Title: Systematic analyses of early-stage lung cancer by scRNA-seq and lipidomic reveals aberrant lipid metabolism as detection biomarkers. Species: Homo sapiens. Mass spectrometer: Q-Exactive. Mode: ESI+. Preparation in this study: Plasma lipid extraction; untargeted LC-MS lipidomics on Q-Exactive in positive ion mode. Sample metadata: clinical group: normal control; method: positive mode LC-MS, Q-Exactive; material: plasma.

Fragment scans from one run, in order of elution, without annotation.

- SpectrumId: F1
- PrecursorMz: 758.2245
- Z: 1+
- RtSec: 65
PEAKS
73.0479:4565
91.0583:6597
91.9293:1346
93.1085:443
126.9387:435
149.0454:1159
167.0558:4858
221.0843:925
225.0439:3169
239.0958:2449
248.0325:544
281.0527:1692
285.0101:635
299.0619:10000
300.0649:678
312.0587:475
344.9778:1006
355.0729:1146
359.0299:3425
402.4939:562
429.0890:2483
470.4593:667
503.1090:1180
504.1083:1033
597.7913:555
670.8951:596
715.9849:544

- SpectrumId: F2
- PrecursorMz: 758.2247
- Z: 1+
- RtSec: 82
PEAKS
73.0477:5776
91.0582:6685
91.9320:2498
149.0453:1384
167.0561:4443
224.9805:540
225.0441:2837
239.0959:3733
281.0528:1060
283.0320:1313
285.0096:1218
299.0629:10000
300.0641:2411
305.1195:562
338.9590:617
344.9771:2045
355.0698:1238
359.0296:4641
429.0891:2428
494.6671:569
503.1071:2754
651.6282:681

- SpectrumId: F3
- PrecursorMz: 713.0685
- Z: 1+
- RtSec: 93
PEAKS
71.0379:1819
73.0349:395
88.0644:2188
90.0614:649
91.9284:1277
91.9347:470
105.0904:201
177.0441:9004
179.0410:10000
181.0380:2134
194.0706:239
230.0465:304
232.0450:784
234.0415:228
283.0512:3291
285.0479:7456
287.0445:4470
289.0417:397
336.0545:1256
338.0508:5566
340.0482:5063
342.0450:1074
391.0523:661
393.0531:1693
446.0529:367
668.9968:241

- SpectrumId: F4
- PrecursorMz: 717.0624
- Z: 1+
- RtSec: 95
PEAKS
71.0378:1819
73.0291:803
73.0350:768
75.0788:394
88.0647:718
90.0614:1041
91.9322:1479
93.0198:757
106.9205:492
112.0838:440
177.0442:3049
179.0410:10000
181.0382:4822
183.0363:626
202.0801:473
285.0485:3364
287.0451:6738
289.0423:3079
291.0381:562
338.0516:2488
340.0492:6167
342.0438:3916
387.9375:502
395.0467:623

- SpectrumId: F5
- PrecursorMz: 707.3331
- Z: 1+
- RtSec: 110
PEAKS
152.0711:396
192.0663:201
194.0821:632
253.0954:334
345.1444:212
373.1398:2151
374.1438:285
388.1645:2008
389.1688:396
403.1878:10000
404.1922:1516
492.2149:1763
493.2199:320
508.2089:261
524.2414:1589
525.2454:335
555.2609:752
556.2664:651
611.2523:556
643.2795:318

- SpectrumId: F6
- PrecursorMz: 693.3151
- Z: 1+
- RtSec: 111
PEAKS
59.0614:1923
91.9291:320
104.1075:318
110.0606:331
152.0710:865
166.0869:363
184.0745:535
210.1133:1675
297.1234:517
301.1554:537
329.1516:474
343.1658:282
345.1470:417
361.1770:1505
373.1384:282
374.1479:306
388.1635:432
389.1720:10000
390.1761:1456
403.1883:354
450.2034:305
460.1886:349
478.1995:792
492.2144:481
510.2253:1783
541.2440:856
542.2519:567
629.2612:397

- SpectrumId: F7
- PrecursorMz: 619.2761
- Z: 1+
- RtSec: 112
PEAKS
59.0614:1241
102.0923:207
321.1320:10000
322.1357:1051

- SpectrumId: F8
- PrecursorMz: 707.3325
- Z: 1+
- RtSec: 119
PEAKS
59.0614:658
152.0717:374
184.0739:262
194.0819:681
210.1132:225
253.0954:257
373.1398:2150
373.1793:264
374.1428:294
388.1644:1838
389.1707:325
403.1877:10000
404.1928:1508
492.2153:1665
493.2212:420
508.2112:202
523.2330:237
524.2422:1743
525.2433:252
555.2603:843
556.2668:704
611.2507:548
643.2772:410

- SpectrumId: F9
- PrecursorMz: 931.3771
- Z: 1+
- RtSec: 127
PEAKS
437.1951:2289
438.1984:363
517.1747:10000
518.1782:1421

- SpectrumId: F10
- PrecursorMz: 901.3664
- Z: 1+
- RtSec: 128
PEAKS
437.1951:1362
438.1985:403
487.1638:10000
488.1675:1425

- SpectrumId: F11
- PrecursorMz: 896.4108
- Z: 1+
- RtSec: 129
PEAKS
69.0345:260
83.0500:1042
107.0863:488
117.0106:865
119.0862:4595
120.0895:439
135.0810:1390
147.0210:345
165.0316:331
175.0159:1115
181.0266:500
213.0526:327
227.0474:285
259.0135:321
275.0691:331
321.0291:315
331.1313:3008
332.1346:290
369.1825:327
377.0927:1070
387.1945:1827
409.1183:635
415.2130:1346
416.2173:606
433.1554:2676
434.1572:436
465.1819:10000
466.1855:1182

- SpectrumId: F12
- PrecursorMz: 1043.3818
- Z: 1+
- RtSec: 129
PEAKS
127.0161:542
189.0318:255
227.0679:204
249.0511:234
517.1745:10000
518.1780:1370
549.2008:7861
550.2042:1083

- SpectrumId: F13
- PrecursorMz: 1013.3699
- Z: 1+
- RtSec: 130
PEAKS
127.0162:436
189.0322:259
487.1640:3757
488.1675:410
517.1747:10000
518.1781:3921
519.1880:3289
520.1918:403
549.2010:7197
550.2047:1036

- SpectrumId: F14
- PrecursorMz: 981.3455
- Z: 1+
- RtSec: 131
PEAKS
91.9312:286
487.1639:5239
488.1665:645
517.1747:10000
518.1785:1758
519.1885:674

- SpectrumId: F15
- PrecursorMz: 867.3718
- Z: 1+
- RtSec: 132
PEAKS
91.9270:221
91.9331:653
175.0161:789
331.1322:1300
387.1954:1213
388.1985:553
437.1936:617
453.1691:10000
453.2334:247
454.1726:2083
549.2003:493

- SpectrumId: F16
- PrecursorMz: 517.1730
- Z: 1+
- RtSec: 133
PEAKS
60.0818:354
85.1019:173
102.1286:7837
103.1318:716
119.0858:203
132.1390:165
195.0425:278
517.1750:10000

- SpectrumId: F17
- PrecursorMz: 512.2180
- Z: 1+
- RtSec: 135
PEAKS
55.0218:428
55.0552:244
57.0709:351
83.0501:4075
113.0006:942
127.0160:610
147.1172:204
165.0318:1493
179.0474:308
181.0268:1793
189.0320:1295
195.0425:10000
196.0462:499
227.0475:320
245.0943:555
313.1212:986
369.1839:1058
370.1884:209
439.1301:3345
440.1346:507
495.1928:9043
496.1962:1813

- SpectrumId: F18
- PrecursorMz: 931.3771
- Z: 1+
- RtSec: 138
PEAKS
437.1950:4314
438.1982:863
517.1748:10000
518.1801:1255

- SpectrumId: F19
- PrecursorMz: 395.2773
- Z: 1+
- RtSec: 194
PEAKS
59.0614:5898
395.2783:10000

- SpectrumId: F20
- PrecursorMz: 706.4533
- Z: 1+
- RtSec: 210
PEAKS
57.0709:345
59.0614:403
203.1074:1510
219.1022:256
219.1752:329
259.1701:10000
260.1732:1153

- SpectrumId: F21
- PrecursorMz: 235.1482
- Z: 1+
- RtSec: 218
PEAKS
91.9322:522
113.0605:755
118.1235:1805
159.0661:1387
194.1546:2357
220.1254:10000
221.1293:1329
235.1491:8843

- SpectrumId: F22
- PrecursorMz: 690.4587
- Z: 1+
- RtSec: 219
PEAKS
57.0709:325
59.0614:386
188.0837:262
203.1073:1646
259.1700:10000
260.1733:1179

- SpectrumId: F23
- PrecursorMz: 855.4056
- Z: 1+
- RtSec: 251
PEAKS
91.9291:341
91.9339:243
120.0814:401
176.1087:222
189.0317:836
218.1546:10000
219.1577:2284
245.0959:223
323.1391:717
401.2126:207
441.2035:1903
487.1639:1653
547.3191:219
693.3232:378
855.4116:4958

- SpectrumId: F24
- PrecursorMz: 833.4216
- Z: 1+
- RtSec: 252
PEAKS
59.0611:246
71.0499:309
83.0500:1500
91.0583:297
91.9300:851
93.0705:349
104.1076:315
120.0815:4553
146.0601:279
159.0210:1246
163.0870:1046
189.0318:4009
196.1700:856
198.1860:10000
211.0540:260
215.0841:578
241.0633:808
245.0943:3357
299.0619:244
301.1573:858
371.1985:1246
391.1065:255
401.2104:1807
415.2164:876
419.2220:755
515.3126:247
671.3498:3447
672.3503:903

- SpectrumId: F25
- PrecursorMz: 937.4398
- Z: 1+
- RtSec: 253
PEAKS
73.0268:235
91.9295:532
102.1286:213
104.1076:1995
206.9324:239
301.1425:10000
302.1441:502
324.0322:270
336.3547:308
428.7367:252
659.2891:9468
660.2971:1770
675.8222:261

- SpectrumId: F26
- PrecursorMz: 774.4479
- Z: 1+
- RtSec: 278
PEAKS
73.0770:449
74.0974:10000
83.0500:613
102.1286:272
189.0318:1808
241.0633:833
245.0943:1136
401.2104:1560
402.2151:223
701.3605:1547
702.3648:394
774.4490:496

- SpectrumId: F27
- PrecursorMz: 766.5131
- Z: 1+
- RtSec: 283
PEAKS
59.0612:573
87.0151:228
88.1124:247
91.9309:470
105.0704:318
133.0655:4224
134.0691:264
177.0916:10000
178.0957:568
235.9109:260
386.7660:242
502.3904:313
544.3542:288
678.8629:269
707.3678:373
766.5114:1832

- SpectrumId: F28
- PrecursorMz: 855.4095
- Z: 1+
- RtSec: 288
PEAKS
83.0501:224
88.1130:174
91.9289:583
91.9352:220
95.0472:474
116.1440:161
120.0813:1002
185.0695:464
189.0319:1635
218.1544:147
241.0635:174
245.0949:583
249.0419:460
293.1284:771
323.1384:1171
339.1143:219
393.1810:433
401.2092:541
412.2053:203
423.1919:394
441.2029:5532
442.2076:593
487.1639:4883
488.1667:215
555.2609:183
693.3316:756
838.3824:160
855.4101:10000

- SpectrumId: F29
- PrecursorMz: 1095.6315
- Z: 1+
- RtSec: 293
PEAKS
86.0972:293
104.1077:891
184.0745:996
427.3044:10000
428.3081:1450
428.3726:264
546.3539:397
691.3151:4224
692.3190:1121

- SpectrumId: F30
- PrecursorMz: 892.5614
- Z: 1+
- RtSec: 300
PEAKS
73.0291:238
91.9304:770
104.1077:1095
163.0397:5801
184.0744:817
203.1075:2542
217.1581:202
219.0805:345
219.1022:10000
219.1752:848
220.1056:379
259.1701:9019
260.1735:752
541.2751:242
707.3439:210
745.3933:325
763.4117:355
879.6965:226
892.5517:917

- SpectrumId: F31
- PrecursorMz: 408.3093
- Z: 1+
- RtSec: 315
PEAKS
81.0194:10000
89.0606:497
91.9314:273
94.0272:4141
95.0350:444
108.0427:978
113.0091:231
122.0584:552
136.0739:776
150.0894:1121
164.1051:984
178.1207:1375
179.1268:200
192.1366:748
206.1522:1302
220.1678:464
221.1757:4197
222.1804:613
236.1628:1932
248.1626:553
250.1785:8848
251.1821:903
266.1733:2864
267.1783:384
362.3038:765
391.3419:269
406.2929:771

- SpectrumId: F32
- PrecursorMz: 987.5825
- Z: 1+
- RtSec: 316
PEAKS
86.0972:419
91.9295:357
104.1077:286
125.0000:272
184.0742:1592
219.1748:468
259.1709:479
369.2045:269
635.2804:464
663.3497:245
691.3473:448
692.3592:451
873.4453:706
874.4446:980
875.4587:668
885.5154:1459
886.5177:508
912.5030:781
913.5094:10000
914.5131:4041
915.5093:430
930.5090:314
931.5171:1074
932.5284:471
969.5775:522
970.5757:640
971.5679:280
987.5850:2495

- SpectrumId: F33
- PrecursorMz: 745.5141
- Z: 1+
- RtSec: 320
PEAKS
59.0614:2964
73.0292:342
88.1130:249
89.0605:302
91.9323:260
149.0121:253
295.1957:1825
313.2059:10000
313.2426:300
314.2094:919
330.3045:221
331.2169:4741
369.2325:1034
387.2410:859
415.2381:5278
416.2405:388
607.4620:729
699.5061:440

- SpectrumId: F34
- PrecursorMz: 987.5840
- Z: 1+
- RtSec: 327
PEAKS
82.9267:550
86.0970:1070
150.8312:638
184.0740:3643
237.1533:570
422.2531:619
892.2731:684
913.5027:973
954.5789:2448
987.5840:10000

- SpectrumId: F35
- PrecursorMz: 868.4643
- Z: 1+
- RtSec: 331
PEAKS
69.8943:729
88.1127:775
91.9301:3328
142.0866:1118
182.1903:1089
184.0742:1438
309.9526:722
352.9409:680
620.0178:857
669.3362:1598
868.4631:10000

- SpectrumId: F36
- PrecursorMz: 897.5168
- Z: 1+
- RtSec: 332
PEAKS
88.1130:10000
184.0744:1326
897.5182:1080

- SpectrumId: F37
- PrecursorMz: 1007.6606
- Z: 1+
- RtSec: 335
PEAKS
86.0974:2827
91.9294:1202
104.1074:465
125.0003:1143
184.0740:10000
185.0777:423
188.1069:298
237.2994:243
253.0621:268
493.1447:267
535.6524:312

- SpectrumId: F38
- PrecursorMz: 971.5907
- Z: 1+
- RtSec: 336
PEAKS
86.0974:1139
91.9300:240
107.9484:114
107.9566:437
108.0607:109
108.0679:220
125.0006:481
167.0688:94
184.0741:3567
185.0778:108
203.1081:83
219.1760:294
259.1712:255
299.1646:79
301.1802:350
369.2039:562
371.2206:131
385.2018:397
443.2427:580
529.2817:718
647.3974:234
693.4020:734
694.4080:110
719.4235:325
750.4295:114
900.5178:79
915.5250:129
971.5895:10000

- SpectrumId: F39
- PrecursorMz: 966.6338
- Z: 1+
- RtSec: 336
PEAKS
184.0740:423
188.0840:434
203.1074:1946
204.1111:209
259.1700:10000
260.1734:1097

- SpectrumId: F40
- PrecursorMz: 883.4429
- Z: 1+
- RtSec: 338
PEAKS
82.9455:334
83.0497:651
86.0972:793
91.9320:1573
102.1287:363
148.1120:1727
163.1123:473
166.7927:370
184.0741:6182
189.0311:2291
213.1004:572
219.1753:2401
245.0969:496
277.0736:567
293.1289:537
323.1382:1445
423.1956:496
439.8592:434
441.2019:9531
487.1654:5981
488.1679:578
676.3721:424
693.3272:2051
775.8301:402
883.4310:10000

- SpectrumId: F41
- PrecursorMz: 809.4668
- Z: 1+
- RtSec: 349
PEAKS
59.0614:10000
72.0514:291
84.0799:310
88.1128:330
91.9278:842
91.9339:1558
113.0964:451
130.1191:336
160.1957:367
184.0730:390
207.1423:323
359.4301:332
809.4596:1383

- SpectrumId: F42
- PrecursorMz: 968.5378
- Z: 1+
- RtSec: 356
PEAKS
86.0973:2070
104.1086:218
125.0004:1246
184.0739:10000
968.5406:1351

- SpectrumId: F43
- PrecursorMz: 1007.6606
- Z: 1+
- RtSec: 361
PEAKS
86.0972:2925
90.9214:443
91.9289:1947
91.9341:886
125.0004:566
163.0388:985
184.0742:10000
219.1031:1053
219.1747:651
259.1701:2705
278.8492:510
616.3066:635
933.5797:1225
934.5923:787

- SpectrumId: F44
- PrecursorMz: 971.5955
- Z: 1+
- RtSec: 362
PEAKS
86.0973:2312
91.9289:681
125.0003:1466
184.0741:9141
185.0778:743
219.1758:1591
857.4363:1350
858.4521:1864
859.4606:1268
869.5214:1511
870.5172:255
896.4999:1687
897.5145:10000
898.5163:4622
914.5128:329
915.5294:1063
916.5159:587
953.5764:578
954.5845:570
971.5810:2421

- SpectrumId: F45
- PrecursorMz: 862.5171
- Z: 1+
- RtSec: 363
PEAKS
86.0973:1846
91.9298:704
125.0004:762
184.0741:10000
185.0770:248
862.5082:1440

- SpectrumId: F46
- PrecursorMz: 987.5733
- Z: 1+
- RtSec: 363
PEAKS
86.0970:2402
91.9315:591
184.0738:10000
238.0488:513
352.3680:435
731.7161:479
865.9258:462
913.4872:8872
914.4975:4788
927.5073:452

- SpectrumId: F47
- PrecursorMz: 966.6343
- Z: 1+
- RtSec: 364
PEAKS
83.0499:267
86.0970:518
91.9295:509
149.0600:284
163.0395:5918
163.1124:1039
184.0742:1796
203.1073:2378
204.1101:241
219.1023:9844
219.1742:1844
220.1064:657
259.1699:10000
260.1738:930
267.1241:648
323.1850:234
356.1859:205
486.2243:568
504.2354:499
541.2775:229
542.2874:307
745.3937:260
746.3997:668
764.4127:544
820.4729:658

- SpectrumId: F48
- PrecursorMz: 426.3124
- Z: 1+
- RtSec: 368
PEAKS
57.0707:222
59.0613:479
88.1129:2808
89.1160:595
91.9308:244
376.3191:657
377.3236:232
390.3354:10000
391.3393:1694
426.3123:3730

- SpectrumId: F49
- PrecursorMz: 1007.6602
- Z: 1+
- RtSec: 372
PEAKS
77.0802:508
84.0358:529
86.0971:3303
91.9302:785
125.0003:1304
175.0801:617
183.1190:785
184.0742:10000
213.7711:603
307.1965:539

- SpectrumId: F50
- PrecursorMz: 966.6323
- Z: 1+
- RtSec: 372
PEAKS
91.9311:254
161.0964:251
163.1119:281
184.0741:545
188.0839:403
203.1074:1910
204.1105:286
219.1024:417
219.1746:729
259.1699:10000
260.1731:1133

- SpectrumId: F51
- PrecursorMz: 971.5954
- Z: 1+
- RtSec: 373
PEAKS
86.0973:1963
91.9336:673
125.0006:1267
184.0741:10000
185.0777:268
219.1756:891
301.1785:549
369.2043:627
677.3954:274
703.4170:201
896.5222:467
897.5198:1083
898.5093:506
923.5607:223
938.5833:1142
939.5895:666
971.5846:3967
